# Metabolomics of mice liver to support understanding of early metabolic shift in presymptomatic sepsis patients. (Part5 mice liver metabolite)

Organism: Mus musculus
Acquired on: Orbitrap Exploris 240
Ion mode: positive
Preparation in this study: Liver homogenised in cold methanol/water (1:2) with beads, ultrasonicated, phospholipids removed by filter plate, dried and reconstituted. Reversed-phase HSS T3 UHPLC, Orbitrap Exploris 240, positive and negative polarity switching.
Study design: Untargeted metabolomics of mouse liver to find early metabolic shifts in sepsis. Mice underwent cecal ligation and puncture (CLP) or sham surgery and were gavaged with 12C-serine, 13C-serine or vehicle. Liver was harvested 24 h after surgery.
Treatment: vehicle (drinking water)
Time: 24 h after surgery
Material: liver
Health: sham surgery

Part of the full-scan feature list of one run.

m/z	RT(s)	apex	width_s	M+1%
158.092	73	3.4e5	3	-
177.087	73	3.3e5	4	-
431.088	73	3.2e5	3	-
132.066	73	3.0e5	3	-
282.155	73	1.7e5	2	-
178.107	73	1.7e5	3	-
221.077	73	1.6e5	3	-
191.066	73	1.1e5	3	-
96.044	73	9.4e4	5	-
87.044	73	9.1e4	5	-
97.028	73	9.6e5	3	-
415.053	73	7.1e5	3	-
154.134	73	5.1e5	3	-
284.135	73	5.0e5	3	-
382.043	73	4.2e5	3	-
144.066	73	3.7e5	4	-
295.011	73	3.7e5	3	-
109.028	73	3.5e5	3	-
135.081	73	3.1e5	3	-
204.098	73	2.5e5	4	-
294.148	73	2.5e5	3	-
294.003	73	2.4e5	3	-
99.044	73	2.4e5	5	-
124.087	73	1.8e5	3	-
279.000	73	1.8e5	3	-
414.045	73	1.5e5	3	-
284.991	73	1.3e5	3	-
140.143	73	1.1e5	3	-
199.095	73	1.1e5	3	-
220.975	73	1.1e5	3	-
332.193	73	1.1e5	4	-
187.071	73	1.1e5	4	-
106.086	73	9.9e4	5	-
103.039	73	8.6e4	3	-
243.966	73	7.9e4	3	-
207.098	74	1.1e6	2	-
261.119	74	1.1e6	3	-
355.032	74	5.8e5	4	-
407.076	74	5.8e5	3	-
391.102	74	5.0e5	3	-
